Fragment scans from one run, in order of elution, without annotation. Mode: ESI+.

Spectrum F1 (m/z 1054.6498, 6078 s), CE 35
[704.407, 999]; [703.423, 985]; [1037.588, 755]; [924.460, 448]; [827.469, 390]; [942.548, 305]; [1036.640, 244]; [686.459, 228]; [459.426, 211]; [572.278, 199]

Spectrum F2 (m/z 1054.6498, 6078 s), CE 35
[705.499, 999]; [1038.555, 929]; [704.514, 743]; [943.513, 314]; [703.434, 279]; [925.538, 217]; [1037.718, 207]; [828.482, 193]; [897.415, 184]; [924.768, 172]

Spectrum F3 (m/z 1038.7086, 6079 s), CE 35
[794.385, 999]; [1020.827, 642]; [685.256, 486]; [686.458, 434]; [810.653, 363]; [595.988, 341]; [679.562, 238]; [687.607, 215]; [671.555, 204]; [1015.843, 161]

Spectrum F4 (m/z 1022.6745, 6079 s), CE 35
[685.539, 999]; [1004.575, 506]; [891.477, 194]; [909.541, 165]; [582.256, 125]; [863.425, 120]; [667.584, 108]; [794.575, 103]; [441.381, 92]; [554.343, 80]

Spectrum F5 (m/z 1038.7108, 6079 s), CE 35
[669.520, 999]; [580.229, 839]; [911.458, 734]; [671.267, 704]; [687.209, 658]; [940.166, 587]; [663.990, 513]; [1020.654, 423]; [910.161, 391]; [687.881, 371]

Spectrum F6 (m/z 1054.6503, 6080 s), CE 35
[704.460, 999]; [705.452, 980]; [1038.577, 831]; [703.547, 510]; [1037.593, 444]; [925.477, 417]; [924.386, 284]; [943.547, 215]; [897.366, 166]; [827.461, 155]

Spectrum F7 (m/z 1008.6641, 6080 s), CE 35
[685.536, 999]; [671.488, 833]; [657.587, 594]; [990.404, 500]; [963.773, 443]; [877.603, 431]; [481.221, 286]; [550.510, 250]; [378.218, 228]; [663.435, 218]

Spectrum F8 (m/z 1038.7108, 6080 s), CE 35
[1021.679, 999]; [688.420, 552]; [687.390, 392]; [483.071, 245]; [880.888, 243]; [680.562, 193]; [677.738, 182]; [716.385, 172]; [907.086, 171]; [580.006, 153]

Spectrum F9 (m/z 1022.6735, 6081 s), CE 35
[685.455, 999]; [1004.576, 436]; [891.497, 205]; [909.532, 158]; [863.497, 118]; [686.524, 110]; [1005.558, 102]; [441.298, 99]; [667.431, 93]; [582.360, 92]

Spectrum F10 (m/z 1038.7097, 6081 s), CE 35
[1020.624, 999]; [687.180, 911]; [685.489, 617]; [1010.612, 425]; [794.009, 391]; [879.567, 326]; [651.469, 254]; [925.454, 250]; [556.099, 228]; [765.331, 214]

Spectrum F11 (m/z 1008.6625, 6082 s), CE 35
[990.514, 999]; [671.558, 995]; [877.493, 440]; [849.448, 284]; [657.543, 249]; [681.378, 236]; [568.348, 231]; [895.600, 194]; [469.161, 192]; [582.445, 158]

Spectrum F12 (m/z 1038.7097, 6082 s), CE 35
[862.949, 999]; [1021.691, 683]; [688.468, 480]; [677.548, 359]; [686.462, 333]; [908.494, 317]; [644.273, 307]; [890.634, 185]; [841.247, 177]; [826.665, 158]

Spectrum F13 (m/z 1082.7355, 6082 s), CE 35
[1064.894, 999]; [1010.846, 215]; [1054.833, 108]; [601.810, 88]; [1038.829, 59]; [907.413, 53]; [740.718, 53]

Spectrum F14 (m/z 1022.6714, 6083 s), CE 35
[685.443, 999]; [1004.595, 453]; [891.505, 243]; [686.479, 235]; [1005.693, 194]; [909.589, 154]; [863.440, 153]; [582.348, 133]; [681.338, 129]; [794.524, 115]

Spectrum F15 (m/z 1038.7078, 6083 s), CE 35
[671.090, 999]; [664.930, 448]; [700.752, 370]

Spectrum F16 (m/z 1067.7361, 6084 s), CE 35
[1049.783, 999]; [730.758, 367]; [839.995, 324]; [715.812, 286]; [423.120, 259]; [1039.139, 243]; [708.783, 225]; [954.443, 217]; [854.130, 205]; [1024.468, 181]

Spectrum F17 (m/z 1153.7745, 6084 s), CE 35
[803.760, 999]; [807.355, 459]

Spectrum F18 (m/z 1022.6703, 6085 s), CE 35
[685.457, 999]; [1004.532, 421]; [686.527, 266]; [891.445, 250]; [1005.614, 223]; [582.371, 174]; [909.585, 151]; [863.490, 123]; [554.393, 117]; [681.378, 108]

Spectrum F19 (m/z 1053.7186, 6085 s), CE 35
[703.455, 999]; [1036.606, 560]; [941.500, 332]; [923.503, 212]; [685.456, 167]; [459.378, 148]; [895.476, 144]; [826.376, 132]; [572.362, 123]; [578.173, 74]

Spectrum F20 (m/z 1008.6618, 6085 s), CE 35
[672.521, 999]; [991.737, 938]; [671.425, 806]; [878.564, 278]; [681.501, 230]; [682.445, 214]; [781.348, 214]; [910.531, 212]; [850.311, 210]; [569.337, 161]

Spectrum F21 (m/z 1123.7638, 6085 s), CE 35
[1105.613, 999]; [1104.662, 990]; [709.307, 635]; [610.177, 633]; [710.440, 579]; [497.299, 539]; [739.466, 517]; [1050.597, 496]; [441.305, 424]; [592.465, 368]

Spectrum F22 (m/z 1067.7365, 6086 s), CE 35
[1049.692, 999]; [837.659, 789]; [726.437, 547]; [596.551, 458]; [580.514, 408]; [594.457, 386]; [1009.618, 358]; [1008.581, 355]; [969.789, 345]; [879.379, 301]

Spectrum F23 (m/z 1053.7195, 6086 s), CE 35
[703.531, 999]; [1036.542, 508]; [923.423, 168]; [941.452, 162]; [685.438, 152]; [459.358, 124]; [895.526, 115]; [905.376, 107]; [596.379, 100]; [572.409, 94]

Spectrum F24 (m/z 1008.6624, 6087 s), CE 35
[671.451, 999]; [672.474, 824]; [991.612, 691]; [910.662, 318]; [878.484, 308]; [990.669, 208]; [849.389, 201]; [877.543, 174]; [779.390, 172]; [653.444, 171]

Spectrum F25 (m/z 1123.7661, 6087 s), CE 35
[1105.247, 999]; [1105.967, 882]; [497.274, 801]; [710.575, 691]; [938.821, 608]; [593.404, 544]; [498.302, 535]; [1087.895, 469]; [384.245, 410]; [807.517, 402]

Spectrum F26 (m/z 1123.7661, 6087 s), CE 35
[1106.691, 999]; [710.447, 397]; [611.298, 341]; [693.300, 207]; [1105.641, 181]; [496.944, 180]; [498.333, 167]; [711.407, 140]; [877.658, 126]; [367.744, 123]

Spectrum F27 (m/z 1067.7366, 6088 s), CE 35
[1049.553, 999]; [612.370, 270]; [1050.652, 246]; [725.607, 138]; [726.426, 109]; [719.026, 87]; [731.573, 55]; [951.301, 51]; [697.410, 50]; [952.691, 48]

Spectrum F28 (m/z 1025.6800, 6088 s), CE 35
[687.476, 999]; [1006.576, 938]; [686.487, 746]; [1007.672, 623]; [688.552, 363]; [685.605, 306]; [894.461, 302]; [911.643, 210]; [893.592, 209]; [584.424, 193]

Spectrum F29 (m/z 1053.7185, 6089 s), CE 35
[703.399, 999]; [1036.521, 616]; [923.434, 231]; [941.329, 202]; [596.299, 101]; [713.318, 101]; [459.235, 100]; [826.563, 99]; [685.501, 87]; [905.506, 75]

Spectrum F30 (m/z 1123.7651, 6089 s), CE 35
[1104.756, 999]; [1105.798, 713]; [937.451, 495]; [610.105, 476]; [709.165, 411]; [611.477, 378]; [709.913, 370]; [497.283, 316]; [740.483, 306]; [366.130, 247]

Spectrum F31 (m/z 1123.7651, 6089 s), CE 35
[740.623, 999]; [1106.751, 939]; [611.444, 924]; [610.276, 868]; [938.664, 825]; [441.337, 808]; [1105.932, 724]; [710.438, 689]; [499.328, 533]; [442.244, 438]

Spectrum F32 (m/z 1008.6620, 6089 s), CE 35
[673.552, 999]; [672.527, 979]; [671.367, 611]; [992.766, 604]; [992.109, 414]; [850.771, 321]; [659.804, 310]; [565.584, 278]; [583.687, 263]; [851.552, 262]

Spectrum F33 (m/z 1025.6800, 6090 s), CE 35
[687.435, 999]; [686.442, 811]; [1007.563, 747]; [1006.585, 637]; [688.541, 372]; [893.558, 329]; [685.500, 282]; [894.556, 273]; [911.596, 241]; [796.441, 214]

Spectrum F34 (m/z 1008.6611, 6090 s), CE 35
[992.561, 999]; [673.413, 817]; [671.397, 405]; [683.579, 375]; [672.381, 361]; [982.520, 292]; [627.348, 260]; [665.087, 238]; [895.389, 206]; [782.635, 203]

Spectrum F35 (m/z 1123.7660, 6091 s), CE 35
[1105.781, 999]; [710.295, 637]; [938.693, 631]; [711.206, 581]; [1106.717, 569]; [611.168, 559]; [441.474, 539]; [573.119, 530]; [498.328, 434]; [537.369, 412]

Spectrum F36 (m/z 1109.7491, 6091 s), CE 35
[490.504, 999]; [695.256, 972]; [1091.813, 834]; [1043.806, 792]; [1090.647, 589]; [1065.959, 553]; [697.044, 551]; [979.071, 370]; [736.779, 307]; [963.622, 289]

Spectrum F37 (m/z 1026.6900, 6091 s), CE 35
[1008.601, 999]; [688.542, 877]; [689.345, 502]; [895.300, 440]; [685.542, 325]; [686.632, 271]; [687.471, 268]; [510.303, 260]; [584.321, 215]; [894.073, 190]

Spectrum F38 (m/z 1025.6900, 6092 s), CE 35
[687.418, 999]; [686.479, 735]; [1006.502, 588]; [893.555, 366]; [1007.552, 310]; [685.443, 307]; [911.536, 296]; [688.533, 247]; [865.538, 200]; [584.361, 197]

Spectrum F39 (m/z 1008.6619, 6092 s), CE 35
[672.490, 999]; [992.639, 556]; [991.566, 540]; [671.432, 486]; [673.539, 390]; [910.573, 207]; [850.507, 205]; [878.479, 204]; [682.497, 193]; [879.478, 182]

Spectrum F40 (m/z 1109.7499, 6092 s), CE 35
[649.662, 999]; [1074.017, 816]; [512.980, 724]; [992.033, 621]; [869.035, 575]; [654.591, 510]; [464.896, 485]; [1099.941, 426]; [1091.444, 411]; [847.725, 372]

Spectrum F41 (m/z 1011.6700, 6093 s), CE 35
[993.522, 999]; [673.455, 558]; [672.503, 374]; [674.419, 295]; [912.518, 190]; [880.392, 167]; [851.662, 119]; [569.730, 110]; [654.414, 109]; [781.593, 108]

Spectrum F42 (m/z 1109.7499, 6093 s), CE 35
[1044.958, 999]; [696.528, 708]; [901.372, 692]; [921.379, 385]

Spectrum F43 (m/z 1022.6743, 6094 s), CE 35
[686.437, 999]; [1006.758, 640]; [687.538, 623]; [1005.831, 529]; [893.575, 365]; [685.390, 364]; [892.576, 204]; [911.583, 185]; [864.434, 170]; [668.460, 170]

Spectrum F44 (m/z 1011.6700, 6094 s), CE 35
[993.613, 999]; [673.422, 677]; [672.517, 575]; [992.440, 485]; [674.553, 450]; [671.683, 322]; [912.495, 293]; [911.426, 202]; [852.594, 182]; [851.518, 175]

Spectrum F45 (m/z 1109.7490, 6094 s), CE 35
[712.373, 999]; [937.721, 599]; [1091.562, 532]; [691.771, 339]

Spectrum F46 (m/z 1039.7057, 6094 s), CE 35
[614.245, 999]; [671.356, 646]; [925.591, 566]; [689.140, 406]; [465.051, 393]; [1023.440, 366]; [810.031, 364]; [927.250, 358]; [823.379, 353]; [703.462, 347]

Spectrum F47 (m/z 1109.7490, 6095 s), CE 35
[562.080, 999]; [1092.444, 175]; [962.732, 168]; [762.758, 137]; [920.405, 124]

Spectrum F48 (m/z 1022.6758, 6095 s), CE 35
[686.472, 999]; [685.530, 725]; [1006.571, 606]; [687.508, 499]; [1005.618, 413]; [892.474, 289]; [893.543, 265]; [910.593, 255]; [583.375, 255]; [795.549, 214]

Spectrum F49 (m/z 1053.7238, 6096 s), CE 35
[1035.687, 999]; [778.788, 873]; [781.548, 859]; [562.163, 779]; [716.707, 668]; [701.023, 654]; [877.893, 413]; [710.652, 407]; [665.378, 345]; [712.484, 255]

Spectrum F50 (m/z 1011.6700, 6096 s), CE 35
[993.740, 999]; [673.433, 702]; [674.508, 624]; [672.508, 493]; [912.597, 269]; [993.045, 246]; [880.374, 177]; [852.561, 162]; [671.413, 148]; [879.503, 140]

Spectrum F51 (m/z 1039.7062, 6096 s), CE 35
[1022.566, 999]; [689.309, 498]; [703.420, 454]; [909.486, 245]; [927.497, 202]; [596.240, 188]; [812.418, 177]; [941.449, 168]; [572.450, 165]; [459.183, 161]

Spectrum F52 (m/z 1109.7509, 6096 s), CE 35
[805.789, 999]; [1047.059, 410]; [496.711, 392]; [1039.849, 360]

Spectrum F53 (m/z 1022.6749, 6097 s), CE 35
[686.475, 999]; [1005.572, 630]; [1006.609, 566]; [685.423, 559]; [687.506, 436]; [892.499, 266]; [583.415, 239]; [893.494, 223]; [864.452, 213]; [911.497, 193]

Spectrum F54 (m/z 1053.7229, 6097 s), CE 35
[1035.781, 999]; [1034.963, 634]; [825.445, 436]; [538.129, 430]; [940.579, 263]; [1016.388, 254]; [725.873, 233]; [527.354, 179]; [952.668, 175]; [677.416, 168]

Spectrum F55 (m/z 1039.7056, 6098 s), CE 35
[1022.543, 999]; [689.473, 935]; [703.192, 671]; [909.547, 582]; [702.159, 289]; [1023.469, 254]; [496.427, 251]; [760.621, 190]; [814.087, 164]; [1004.498, 160]

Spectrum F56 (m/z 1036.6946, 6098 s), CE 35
[699.553, 999]; [1018.578, 519]; [905.536, 271]; [923.503, 201]; [582.347, 144]; [808.513, 136]; [877.529, 136]; [695.465, 113]; [681.573, 106]; [568.428, 91]

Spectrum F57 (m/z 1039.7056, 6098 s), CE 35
[1023.459, 999]; [690.585, 429]; [459.389, 395]; [689.442, 387]; [704.512, 321]; [694.923, 263]; [698.677, 203]; [703.312, 170]; [596.411, 163]; [881.667, 155]

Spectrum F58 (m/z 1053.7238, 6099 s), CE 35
[1035.728, 999]; [955.860, 571]; [827.569, 343]; [921.543, 269]; [825.618, 238]; [687.134, 223]; [903.467, 220]; [939.689, 191]; [938.578, 190]; [473.271, 176]

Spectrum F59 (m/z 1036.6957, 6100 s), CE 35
[1019.821, 999]; [699.550, 943]; [700.520, 860]; [924.642, 631]; [906.473, 352]; [808.613, 343]; [583.126, 336]; [696.240, 329]; [809.593, 280]; [455.266, 262]

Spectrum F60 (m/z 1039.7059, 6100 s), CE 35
[704.459, 999]; [703.200, 854]; [1023.720, 842]; [910.284, 569]; [812.357, 340]; [690.227, 245]; [920.417, 177]; [907.552, 153]; [689.342, 137]; [924.419, 124]

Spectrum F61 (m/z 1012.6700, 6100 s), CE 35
[673.541, 999]; [994.620, 877]; [674.533, 540]; [583.525, 425]; [672.346, 404]; [557.531, 310]; [684.466, 297]; [667.366, 272]; [685.651, 248]; [853.669, 240]

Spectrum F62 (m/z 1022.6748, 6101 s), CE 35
[685.426, 999]; [1004.704, 649]; [909.611, 258]; [891.457, 248]; [671.627, 224]; [681.324, 135]; [863.444, 116]; [441.297, 112]; [582.449, 110]; [794.683, 101]

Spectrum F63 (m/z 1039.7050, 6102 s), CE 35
[812.841, 999]; [1023.745, 938]; [703.543, 551]; [690.346, 540]; [567.568, 518]; [1024.883, 457]; [702.836, 439]; [942.453, 419]; [704.499, 416]; [920.393, 329]

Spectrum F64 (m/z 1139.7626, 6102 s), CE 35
[1041.235, 999]; [508.103, 413]; [974.216, 217]; [844.911, 213]; [815.712, 193]

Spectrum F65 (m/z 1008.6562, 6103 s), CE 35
[671.413, 999]; [990.535, 565]; [909.625, 198]; [877.494, 161]; [681.391, 145]; [849.392, 139]; [653.507, 118]; [582.260, 117]; [780.533, 97]; [441.349, 96]

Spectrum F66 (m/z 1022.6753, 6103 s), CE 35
[685.416, 999]; [1004.695, 751]; [891.458, 268]; [909.498, 248]; [671.542, 232]; [681.403, 168]; [582.389, 153]; [863.393, 152]; [441.322, 127]; [794.550, 121]

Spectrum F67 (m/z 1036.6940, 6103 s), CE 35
[699.424, 999]; [700.462, 690]; [1019.712, 563]; [1018.725, 350]; [906.637, 244]; [905.546, 221]; [924.641, 209]; [455.287, 185]; [582.361, 160]; [923.699, 151]

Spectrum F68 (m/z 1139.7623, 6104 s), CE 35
[1120.925, 999]; [623.328, 460]; [797.623, 460]; [1101.534, 421]; [1103.245, 198]; [1051.068, 140]; [914.722, 134]

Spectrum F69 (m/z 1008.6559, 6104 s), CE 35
[671.437, 999]; [990.534, 600]; [909.479, 190]; [877.551, 150]; [849.439, 141]; [681.465, 140]; [653.491, 121]; [441.315, 100]; [582.413, 95]; [780.625, 74]

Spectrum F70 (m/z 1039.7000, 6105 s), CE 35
[1021.627, 999]; [701.473, 997]; [700.429, 618]; [926.482, 424]; [702.420, 418]; [908.309, 357]; [925.506, 329]; [811.480, 258]; [862.499, 245]; [1011.131, 221]

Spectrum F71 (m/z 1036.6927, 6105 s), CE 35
[700.452, 999]; [1020.598, 798]; [701.526, 511]; [699.495, 460]; [1019.663, 410]; [907.675, 274]; [906.723, 243]; [924.485, 240]; [583.273, 236]; [925.585, 177]

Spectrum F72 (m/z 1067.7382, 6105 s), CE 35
[717.524, 999]; [1050.677, 616]; [955.437, 198]; [937.575, 188]; [840.736, 140]; [1010.399, 121]; [473.275, 114]; [822.637, 110]; [455.480, 87]; [596.554, 81]

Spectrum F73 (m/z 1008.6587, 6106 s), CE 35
[671.447, 999]; [990.536, 677]; [909.525, 207]; [877.495, 177]; [681.372, 165]; [653.427, 152]; [849.619, 144]; [685.542, 113]; [582.381, 100]; [441.273, 92]

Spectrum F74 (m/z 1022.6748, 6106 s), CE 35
[685.468, 999]; [686.463, 476]; [1004.607, 380]; [1005.662, 380]; [891.530, 214]; [892.537, 191]; [582.300, 176]; [910.613, 160]; [909.566, 145]; [671.510, 132]

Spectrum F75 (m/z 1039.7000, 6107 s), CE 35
[1021.634, 999]; [701.505, 903]; [700.406, 699]; [702.488, 564]; [1020.780, 489]; [907.507, 317]; [908.531, 245]; [699.457, 237]; [926.530, 203]; [583.298, 186]

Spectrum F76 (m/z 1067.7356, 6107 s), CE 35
[717.496, 999]; [1050.540, 696]; [937.496, 260]; [822.423, 184]; [955.444, 169]; [709.336, 161]; [455.275, 142]; [806.364, 130]; [578.260, 128]; [1032.602, 119]

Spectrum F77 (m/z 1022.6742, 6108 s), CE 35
[685.435, 999]; [1004.605, 501]; [891.477, 241]; [686.464, 221]; [1005.599, 193]; [909.542, 159]; [582.374, 155]; [863.446, 136]; [441.342, 113]; [554.301, 107]

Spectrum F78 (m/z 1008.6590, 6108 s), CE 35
[671.447, 999]; [991.572, 720]; [672.534, 684]; [990.526, 325]; [685.385, 222]; [877.575, 198]; [850.440, 186]; [681.418, 173]; [686.501, 159]; [582.356, 153]

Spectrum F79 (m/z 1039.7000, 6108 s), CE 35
[1021.594, 999]; [701.482, 966]; [700.495, 549]; [702.578, 520]; [908.538, 414]; [926.635, 364]; [925.673, 294]; [811.524, 230]; [699.627, 174]; [880.488, 160]

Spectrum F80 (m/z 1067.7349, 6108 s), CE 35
[1008.714, 999]; [1048.703, 735]; [1049.672, 679]; [1031.805, 613]; [671.734, 466]; [979.435, 387]; [991.519, 325]; [732.055, 313]; [937.922, 311]; [908.820, 289]

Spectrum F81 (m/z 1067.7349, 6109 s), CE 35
[717.564, 999]; [1050.701, 874]; [937.413, 407]; [709.365, 310]; [891.341, 232]; [703.576, 227]; [955.549, 172]; [455.336, 139]; [447.056, 128]; [806.555, 98]

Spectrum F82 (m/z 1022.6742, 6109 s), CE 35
[685.452, 999]; [1004.573, 442]; [686.441, 239]; [891.532, 226]; [1005.667, 208]; [909.547, 169]; [582.323, 158]; [681.326, 113]; [667.405, 111]; [863.446, 104]

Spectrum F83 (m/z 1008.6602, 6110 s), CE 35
[671.456, 999]; [991.647, 835]; [672.544, 785]; [990.690, 446]; [685.537, 357]; [910.393, 348]; [686.530, 279]; [878.547, 266]; [441.304, 242]; [850.481, 215]

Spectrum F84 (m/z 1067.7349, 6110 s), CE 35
[1049.706, 999]; [618.683, 454]; [1031.638, 424]; [702.672, 358]; [769.394, 310]; [807.688, 298]; [626.717, 271]; [519.383, 221]; [855.630, 170]; [524.161, 169]

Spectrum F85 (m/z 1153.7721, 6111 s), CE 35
[567.910, 999]; [705.106, 135]; [1024.997, 127]

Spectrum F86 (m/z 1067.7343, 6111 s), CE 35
[852.786, 999]; [700.482, 964]; [437.693, 943]; [626.315, 781]; [725.481, 768]; [814.874, 766]; [1049.870, 748]; [567.332, 732]; [684.696, 715]; [650.934, 595]

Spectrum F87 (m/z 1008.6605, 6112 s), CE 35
[672.462, 999]; [671.458, 735]; [991.826, 544]; [878.403, 477]; [686.523, 409]; [685.526, 396]; [850.502, 335]; [568.414, 295]; [682.364, 257]; [991.190, 250]

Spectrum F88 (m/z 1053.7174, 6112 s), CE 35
[703.346, 999]; [1036.542, 632]; [895.467, 221]; [941.433, 204]; [459.472, 204]; [905.731, 187]; [501.284, 171]; [810.363, 131]; [685.513, 121]; [695.372, 120]

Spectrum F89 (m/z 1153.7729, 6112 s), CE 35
[814.945, 999]; [822.719, 353]

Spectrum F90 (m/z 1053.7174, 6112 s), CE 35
[704.501, 999]; [1037.554, 605]; [703.305, 593]; [942.540, 411]; [924.419, 223]; [686.362, 203]; [614.362, 149]; [896.331, 137]; [573.097, 130]; [1027.523, 125]

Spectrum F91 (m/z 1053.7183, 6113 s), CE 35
[703.456, 999]; [1036.578, 662]; [941.502, 205]; [923.373, 151]; [685.406, 138]; [810.330, 115]; [895.469, 106]; [713.257, 105]; [459.291, 103]; [614.214, 92]

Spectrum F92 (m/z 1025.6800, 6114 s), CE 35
[1007.471, 999]; [687.503, 689]; [688.504, 471]; [686.528, 398]; [894.514, 301]; [912.610, 201]; [584.405, 170]; [866.471, 127]; [893.468, 127]; [442.262, 120]

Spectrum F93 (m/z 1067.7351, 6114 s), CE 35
[1051.800, 999]; [908.554, 647]; [597.425, 500]; [955.436, 435]; [700.419, 308]; [1052.588, 180]

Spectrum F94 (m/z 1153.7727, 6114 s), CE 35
[951.412, 999]; [742.646, 961]; [543.423, 912]; [873.812, 679]; [806.721, 594]; [624.444, 328]; [654.099, 239]

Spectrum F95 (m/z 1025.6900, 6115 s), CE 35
[687.444, 999]; [1007.569, 986]; [688.445, 849]; [686.443, 641]; [894.548, 332]; [912.582, 327]; [893.484, 224]; [685.415, 191]; [583.309, 164]; [865.409, 159]

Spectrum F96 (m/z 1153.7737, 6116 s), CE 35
[1137.747, 999]; [1136.533, 691]; [1054.672, 534]; [1142.437, 428]; [809.755, 384]; [1064.781, 161]

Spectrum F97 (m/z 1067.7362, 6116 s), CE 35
[1051.601, 999]; [938.686, 455]; [956.553, 422]; [919.735, 400]; [718.566, 377]; [596.193, 351]; [405.189, 347]; [1013.504, 325]; [721.717, 314]; [579.257, 287]

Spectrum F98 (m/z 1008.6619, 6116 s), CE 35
[992.581, 999]; [672.536, 492]; [673.445, 392]; [671.453, 379]; [850.668, 171]; [780.659, 162]; [893.323, 139]; [441.171, 139]; [782.709, 136]; [911.449, 122]

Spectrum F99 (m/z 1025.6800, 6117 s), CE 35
[687.466, 999]; [1007.601, 899]; [686.455, 741]; [688.556, 561]; [1006.685, 556]; [893.528, 358]; [894.610, 308]; [685.408, 281]; [796.373, 243]; [912.608, 232]

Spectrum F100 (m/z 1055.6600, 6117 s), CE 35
[703.389, 999]; [1036.654, 440]; [704.474, 424]; [1037.703, 295]; [942.543, 199]; [941.494, 154]; [614.256, 150]; [685.343, 138]; [713.349, 133]; [924.421, 124]

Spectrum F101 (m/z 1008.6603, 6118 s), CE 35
[672.488, 999]; [992.615, 847]; [673.493, 619]; [671.400, 463]; [911.392, 325]; [879.389, 298]; [683.501, 241]; [878.447, 228]; [654.468, 203]; [583.148, 187]

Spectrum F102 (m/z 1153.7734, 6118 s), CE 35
[850.594, 999]; [1136.011, 878]; [459.293, 539]; [1118.953, 477]; [695.054, 383]; [876.763, 333]; [781.529, 321]; [863.537, 216]

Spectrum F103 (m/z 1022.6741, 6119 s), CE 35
[686.482, 999]; [685.424, 536]; [1006.579, 528]; [1005.599, 490]; [687.555, 379]; [892.564, 285]; [583.391, 187]; [910.531, 185]; [893.642, 179]; [441.197, 144]

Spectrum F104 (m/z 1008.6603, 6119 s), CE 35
[672.456, 999]; [992.671, 936]; [673.516, 639]; [671.476, 435]; [911.552, 237]; [879.561, 223]; [910.434, 185]; [991.467, 169]; [583.255, 150]; [470.074, 148]

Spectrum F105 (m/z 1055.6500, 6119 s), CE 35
[704.429, 999]; [703.481, 927]; [1037.703, 729]; [942.542, 311]; [924.484, 250]; [1036.902, 244]; [941.832, 191]; [696.464, 182]; [596.383, 163]; [713.398, 163]

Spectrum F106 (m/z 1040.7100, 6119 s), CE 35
[1022.545, 999]; [1012.492, 812]; [811.465, 698]; [699.606, 650]; [700.676, 578]; [569.499, 557]; [831.520, 543]; [810.040, 508]; [472.129, 469]; [697.664, 442]

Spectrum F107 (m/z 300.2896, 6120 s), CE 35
[283.304, 999]; [282.407, 150]

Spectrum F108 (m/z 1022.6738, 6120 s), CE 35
[686.441, 999]; [1005.594, 673]; [685.397, 509]; [1006.711, 344]; [687.490, 260]; [892.616, 240]; [910.643, 207]; [583.328, 190]; [582.322, 174]; [893.468, 165]

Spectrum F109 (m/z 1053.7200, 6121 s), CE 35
[1035.540, 999]; [694.283, 627]; [558.658, 506]; [498.561, 311]; [294.955, 162]; [940.502, 136]

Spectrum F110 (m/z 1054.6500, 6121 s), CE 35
[703.461, 999]; [1036.606, 384]; [941.475, 187]; [614.290, 137]; [713.378, 133]; [685.445, 91]; [923.570, 87]; [572.361, 86]; [459.227, 86]; [596.345, 78]

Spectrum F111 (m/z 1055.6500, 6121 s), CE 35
[703.430, 999]; [704.393, 810]; [1037.673, 623]; [1036.649, 301]; [942.448, 227]; [923.417, 176]; [924.594, 147]; [713.327, 140]; [685.366, 128]; [572.297, 124]

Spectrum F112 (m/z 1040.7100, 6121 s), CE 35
[1022.679, 999]; [703.612, 387]; [701.590, 305]; [909.597, 234]; [927.513, 231]; [689.410, 225]; [702.606, 207]; [700.633, 192]; [583.564, 190]; [908.818, 186]

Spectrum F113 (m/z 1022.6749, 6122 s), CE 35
[686.463, 999]; [1005.641, 675]; [685.443, 534]; [1006.619, 415]; [687.467, 351]; [892.566, 294]; [910.641, 249]; [583.381, 169]; [893.559, 150]; [864.435, 141]

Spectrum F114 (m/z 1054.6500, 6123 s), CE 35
[703.438, 999]; [1036.535, 500]; [941.615, 284]; [923.299, 143]; [895.338, 141]; [572.345, 131]; [685.533, 126]; [614.318, 119]; [695.330, 109]; [713.422, 102]

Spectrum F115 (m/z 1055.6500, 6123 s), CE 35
[704.495, 999]; [703.422, 828]; [1037.740, 639]; [923.559, 215]; [924.533, 197]; [713.388, 195]; [596.263, 179]; [685.561, 178]; [827.454, 168]; [896.679, 128]

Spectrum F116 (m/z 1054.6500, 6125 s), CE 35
[703.398, 999]; [1036.567, 602]; [923.573, 208]; [941.482, 208]; [685.479, 176]; [895.519, 164]; [614.317, 160]; [459.324, 158]; [713.261, 135]; [905.573, 114]

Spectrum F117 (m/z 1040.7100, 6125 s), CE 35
[1022.898, 999]; [548.887, 960]; [927.323, 810]; [702.102, 602]; [699.238, 576]; [592.955, 568]; [881.809, 553]; [832.705, 536]; [794.635, 458]; [908.447, 410]

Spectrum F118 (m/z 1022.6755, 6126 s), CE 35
[685.454, 999]; [1004.652, 711]; [891.584, 246]; [909.494, 205]; [863.383, 179]; [671.441, 158]; [582.339, 154]; [441.386, 134]; [554.418, 117]; [681.405, 115]

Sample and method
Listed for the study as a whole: food metagenome, blank sample
Mass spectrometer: LTQ-FT (Thermo Fisher Scientific)
This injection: food: Natto; organism: food metagenome
Project: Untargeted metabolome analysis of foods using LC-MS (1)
